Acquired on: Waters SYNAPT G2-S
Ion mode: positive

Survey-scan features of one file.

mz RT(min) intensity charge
154.123 2.12 2.1e3 -
191.106 2.12 2.1e3 -
162.092 2.12 2.0e3 -
167.107 2.12 1.6e3 -
227.127 2.12 1.4e3 -
163.112 2.12 1.1e3 -
148.039 2.12 1.0e3 -
121.102 2.12 8.4e2 -
148.112 2.12 8.1e2 -
347.164 2.12 4.2e2 -
177.128 2.12 3.8e2 -
221.080 2.12 3.2e2 -
127.039 2.12 3.2e2 -
440.189 2.14 2.2e3 -
425.178 2.14 1.5e3 -
197.117 2.14 1.4e3 -
365.157 2.14 1.4e3 -
209.154 2.14 1.1e3 -
271.115 2.14 8.7e2 -
235.133 2.14 5.4e2 -
240.124 2.14 5.4e2 -
189.091 2.14 5.0e2 -
267.159 2.14 3.5e2 -
202.098 2.16 3.1e3 -
225.160 2.16 1.4e3 -
234.149 2.16 1.2e3 -
166.959 2.16 1.1e3 -
279.171 2.16 7.5e2 -
180.986 2.16 5.4e2 -
179.991 2.16 5.1e2 -
155.072 2.16 4.7e2 -
208.982 2.16 4.4e2 -
147.044 2.19 4.0e3 -
170.096 2.19 3.8e3 -
287.091 2.19 2.1e3 -
171.101 2.19 1.1e3 -
297.170 2.19 4.0e2 -
638.396 2.20 2.3e3 -
592.297 2.20 1.8e3 1
253.142 2.20 6.3e2 -
245.081 2.20 3.5e2 -
287.114 2.20 3.2e2 -
196.095 2.22 5.5e3 -
192.102 2.22 3.4e3 -
239.139 2.22 3.3e3 -
222.131 2.22 3.2e3 1
413.185 2.22 2.4e3 -
198.112 2.22 2.3e3 -
355.173 2.22 1.4e3 -
165.091 2.22 1.3e3 -
252.122 2.22 1.3e3 -
123.081 2.22 9.2e2 -
170.118 2.22 8.8e2 -
197.129 2.22 6.4e2 -
333.090 2.22 4.9e2 -
464.258 2.22 4.1e2 -
175.075 2.22 3.6e2 -
231.066 2.24 2.2e3 -
207.100 2.24 1.6e3 -
193.123 2.24 1.4e3 -
438.239 2.24 1.2e3 -
193.086 2.24 1.0e3 -
293.147 2.24 1.0e3 -
258.091 2.24 9.4e2 -
460.159 2.24 8.4e2 -
286.086 2.24 7.8e2 -
121.019 2.24 7.6e2 -
175.112 2.24 7.5e2 -
209.129 2.24 7.0e2 -
239.090 2.24 5.8e2 -
254.102 2.24 4.0e2 -
223.095 2.25 2.7e3 -
251.125 2.25 1.7e3 -
160.076 2.25 1.6e3 -
133.101 2.25 1.5e3 -
307.115 2.25 1.3e3 -
152.108 2.25 1.0e3 -
297.167 2.25 7.8e2 -
211.133 2.25 7.5e2 -
281.136 2.25 5.7e2 -
218.977 2.25 4.3e2 -
285.076 2.25 4.0e2 -
423.168 2.27 1.9e3 -
325.119 2.27 1.9e3 -
250.143 2.27 1.4e3 -
197.118 2.27 1.1e3 -
288.093 2.27 1.0e3 -
316.122 2.27 5.0e2 -
266.138 2.29 1.9e3 -
307.074 2.29 1.6e3 -
463.255 2.29 1.3e3 -
118.065 2.29 1.3e3 -
306.132 2.29 1.2e3 -
224.129 2.29 7.3e2 -
263.088 2.29 6.5e2 -
245.060 2.29 6.1e2 -
377.074 2.29 4.6e2 -
240.081 2.29 3.6e2 -
351.137 2.31 2.2e3 -
264.121 2.31 1.7e3 -
269.173 2.31 1.4e3 -
280.116 2.31 8.2e2 -
344.206 2.31 7.1e2 -
139.040 2.31 6.4e2 -
158.060 2.32 4.2e3 -
249.110 2.32 3.5e3 -
239.125 2.32 2.1e3 -
187.087 2.32 1.4e3 -
167.071 2.32 8.8e2 -
311.182 2.32 5.5e2 -
259.108 2.32 4.0e2 -
180.102 2.34 1.3e3 -
293.136 2.34 5.4e2 -
237.034 2.36 5.8e3 -
433.113 2.36 5.7e3 1
376.150 2.36 5.4e3 -
163.040 2.36 3.8e3 -
471.066 2.36 3.6e3 -
123.044 2.36 3.5e3 -
174.091 2.36 3.2e3 -
262.016 2.36 3.2e3 -
121.065 2.36 3.0e3 -
205.017 2.36 1.7e3 -
139.075 2.36 1.7e3 -
209.039 2.36 1.2e3 -
412.143 2.36 7.6e2 1
194.117 2.36 5.3e2 -
229.087 2.36 4.9e2 -
255.120 2.36 4.7e2 -
265.105 2.36 3.6e2 -
326.196 2.37 3.1e3 -
146.060 2.37 2.4e3 -
331.137 2.37 5.2e2 -
251.139 2.37 4.6e2 -
413.266 2.37 4.0e2 -
209.154 2.37 3.4e2 -
369.152 2.39 1.3e3 -
162.055 2.39 1.2e3 -
281.099 2.39 5.9e2 -
321.094 2.39 4.4e2 -
221.076 2.39 3.5e2 -
371.134 2.39 3.5e2 -
230.076 2.41 6.1e3 -
415.181 2.41 4.3e3 -
256.076 2.41 4.2e3 -
184.091 2.41 4.1e3 -
224.060 2.41 3.7e3 1
269.108 2.41 3.6e3 -
180.138 2.41 2.3e3 -
193.123 2.41 1.9e3 -
151.112 2.41 1.1e3 -
123.117 2.41 9.8e2 -
325.162 2.41 7.4e2 -
246.110 2.41 7.0e2 -
403.183 2.41 6.1e2 -
371.129 2.41 6.0e2 -
212.086 2.43 5.6e3 -
175.148 2.43 2.3e3 -
427.194 2.43 1.6e3 -
233.154 2.43 1.1e3 -
425.177 2.43 1.0e3 -
246.092 2.43 9.4e2 -
135.044 2.43 6.7e2 -
207.065 2.43 6.2e2 -
423.158 2.43 5.6e2 -
135.117 2.43 3.7e2 -
469.074 2.45 5.4e3 -
239.090 2.45 1.1e3 -
103.055 2.45 8.7e2 -
293.042 2.45 6.4e2 -
205.121 2.45 3.8e2 -
127.112 2.47 3.1e3 -
224.127 2.47 1.4e3 -
322.132 2.47 8.8e2 -
179.106 2.47 7.4e2 -
201.126 2.47 3.6e2 -
109.102 2.49 2.5e3 -
145.031 2.49 1.6e3 -
255.064 2.49 1.2e3 -
426.176 2.49 1.1e3 -
215.086 2.49 9.0e2 -
311.183 2.49 4.2e2 -
463.257 2.49 3.3e2 -
344.206 2.51 4.0e3 -
182.129 2.51 2.3e3 -
369.151 2.51 1.5e3 -
178.086 2.51 1.4e3 -
150.092 2.51 1.3e3 -
241.105 2.51 1.0e3 -
132.081 2.51 7.7e2 -
294.056 2.52 1.5e3 -
295.154 2.52 5.1e2 -
224.091 2.52 4.7e2 -
209.117 2.52 4.5e2 -
200.086 2.54 5.8e3 -
258.103 2.54 5.1e3 -
172.092 2.54 4.9e3 1
218.076 2.54 4.4e3 -
234.149 2.54 4.3e3 -
212.059 2.54 4.1e3 -
244.076 2.54 3.3e3 1
216.081 2.54 3.2e3 -
257.108 2.54 2.8e3 -
369.187 2.54 2.5e3 -
278.109 2.54 1.9e3 -
313.157 2.54 1.7e3 -
183.034 2.54 1.6e3 -
190.102 2.54 1.2e3 -
328.144 2.54 1.0e3 -
225.070 2.54 8.5e2 -
168.070 2.54 7.6e2 -
304.109 2.54 5.6e2 -
193.120 2.54 4.8e2 -
354.187 2.54 3.8e2 -
285.075 2.54 3.3e2 -
148.040 2.56 2.6e3 -
212.128 2.56 2.4e3 -
373.146 2.56 2.3e3 -
236.147 2.56 2.1e3 1
287.091 2.56 2.0e3 -
276.112 2.56 1.4e3 -
272.092 2.56 1.3e3 -
107.049 2.56 9.4e2 -
242.138 2.56 7.3e2 -
282.131 2.56 6.3e2 -
295.058 2.56 6.2e2 -
298.071 2.56 5.9e2 -
354.091 2.56 5.7e2 -
155.107 2.56 5.3e2 -
139.112 2.56 3.4e2 -
385.146 2.57 1.8e3 -
220.097 2.57 1.5e3 -
343.187 2.57 8.6e2 -
231.102 2.57 6.5e2 -
151.039 2.57 6.4e2 -
407.086 2.57 5.2e2 -
183.102 2.57 3.6e2 -
149.059 2.57 3.2e2 -
226.144 2.59 1.6e3 -
173.079 2.59 5.7e2 -
271.151 2.61 4.5e2 -
264.982 2.61 4.3e2 -
239.089 2.63 1.1e3 -
287.146 2.63 5.3e2 -
449.180 2.63 3.9e2 -
202.123 2.64 1.3e3 -
186.091 2.64 7.2e2 -
268.117 2.64 6.2e2 -
173.080 2.64 5.7e2 -
232.099 2.64 5.2e2 -
130.050 2.64 4.8e2 -
285.113 2.64 4.4e2 -
192.102 2.64 4.3e2 -
329.160 2.64 3.7e2 -
206.082 2.66 5.3e3 -
188.071 2.66 2.9e3 -
160.076 2.66 1.9e3 -
130.065 2.66 1.6e3 -
118.066 2.66 1.6e3 -
146.060 2.66 1.2e3 -
387.163 2.66 1.2e3 -
371.129 2.66 5.7e2 -
179.107 2.66 5.2e2 -
185.117 2.66 3.9e2 -
244.067 2.66 3.7e2 -
197.128 2.68 2.9e3 -
266.136 2.68 2.4e3 -
242.139 2.68 1.1e3 -
123.117 2.68 9.9e2 -
447.090 2.68 8.5e2 1
221.128 2.68 8.2e2 -
385.063 2.68 5.0e2 -
311.144 2.68 4.6e2 -
195.101 2.68 3.7e2 -
226.144 2.69 2.4e3 -
451.123 2.69 6.3e2 -
433.001 2.69 5.8e2 -
329.155 2.69 5.3e2 -
307.114 2.69 3.7e2 -
445.076 2.72 3.6e3 -
277.047 2.72 3.5e3 1
343.039 2.72 3.5e3 1
273.167 2.72 2.3e3 -
371.034 2.72 1.9e3 1
166.959 2.72 1.7e3 -
413.996 2.72 1.1e3 -
173.132 2.72 1.0e3 -
339.017 2.72 7.7e2 -
261.072 2.72 7.7e2 -
357.066 2.72 6.8e2 -
198.022 2.72 6.7e2 -
153.091 2.72 5.5e2 -
143.039 2.72 5.4e2 -
315.045 2.72 4.4e2 -
372.967 2.72 4.2e2 -
243.120 2.72 3.9e2 -
259.097 2.74 4.6e2 -
227.070 2.74 3.5e2 -
191.118 2.76 4.0e3 -
223.131 2.76 1.4e3 -
269.136 2.76 1.3e3 -
325.198 2.76 5.8e2 -
291.122 2.76 3.4e2 -
235.018 2.77 3.4e3 -
174.057 2.77 2.2e3 -
162.091 2.77 1.2e3 -
293.136 2.77 4.3e2 -
357.003 2.77 4.0e2 -
198.113 2.77 4.0e2 -
136.062 2.77 3.8e2 -
176.071 2.77 3.6e2 -
252.159 2.79 4.9e3 1
246.044 2.79 4.5e3 -
250.065 2.79 3.4e3 -
105.070 2.79 3.1e3 -
133.065 2.79 3.1e3 -
234.071 2.79 2.7e3 -
292.087 2.79 2.2e3 -
451.110 2.79 1.9e3 -
397.219 2.79 9.1e2 -
385.146 2.79 8.7e2 -
207.100 2.79 6.7e2 -
169.122 2.79 4.0e2 -
213.167 2.79 3.6e2 -
501.172 2.81 2.0e3 -
107.049 2.81 1.6e3 -
346.222 2.81 1.6e3 -
285.148 2.81 1.5e3 -
147.081 2.81 8.6e2 -
337.035 2.81 7.6e2 -
287.090 2.81 5.3e2 -
303.158 2.81 4.9e2 -
173.096 2.81 4.7e2 -
181.087 2.81 4.3e2 -
175.148 2.83 1.4e3 -
224.126 2.83 9.4e2 -
267.953 2.83 5.5e2 -
153.055 2.83 3.7e2 -
285.075 2.84 2.0e3 1
194.954 2.84 1.0e3 -
229.141 2.84 9.0e2 -
237.149 2.84 6.2e2 -
337.039 2.84 5.6e2 -
236.988 2.84 3.6e2 -
248.913 2.84 3.6e2 -
451.125 2.84 3.2e2 -
144.993 2.86 7.5e2 -
237.148 2.86 3.9e2 -
103.017 2.86 3.6e2 -
351.016 2.86 3.4e2 -
427.166 2.88 4.2e3 1
213.184 2.88 3.1e3 1
214.085 2.88 2.8e3 2
268.154 2.88 1.2e3 -
250.143 2.88 1.1e3 -
371.205 2.88 1.0e3 -
295.188 2.88 9.2e2 -
371.167 2.88 8.9e2 -
474.210 2.88 8.6e2 -
311.147 2.88 8.2e2 -
151.112 2.88 7.0e2 -
339.175 2.88 4.3e2 -
353.196 2.88 4.0e2 -
191.107 2.88 3.9e2 -
327.228 2.88 3.5e2 -
491.118 2.89 1.5e3 -
149.060 2.89 1.2e3 -
233.127 2.89 8.3e2 -
257.080 2.89 6.4e2 -
121.065 2.89 5.2e2 -
235.169 2.89 5.2e2 -
147.117 2.89 3.7e2 -
271.060 2.91 3.5e3 -
121.101 2.91 2.9e3 1
442.128 2.91 1.1e3 -
235.166 2.91 9.1e2 -
447.092 2.91 7.4e2 -
149.133 2.91 5.4e2 -
249.147 2.91 4.6e2 -
236.167 2.91 4.5e2 -
266.097 2.91 4.4e2 -
181.986 2.91 3.4e2 -
179.065 2.91 3.4e2 -
195.174 2.93 2.8e3 1
178.168 2.93 2.3e3 -
413.175 2.93 1.6e3 1
107.086 2.93 1.5e3 -
389.217 2.93 1.3e3 1
395.164 2.93 1.3e3 -
473.169 2.93 1.2e3 -
135.117 2.93 9.4e2 -
487.195 2.93 6.7e2 -
413.204 2.93 6.5e2 -
171.149 2.93 5.8e2 -
387.163 2.93 5.8e2 -
273.075 2.95 3.3e3 -
146.060 2.96 5.9e3 -
118.065 2.96 4.8e3 -
204.951 2.96 1.5e3 -
223.093 2.96 1.1e3 -
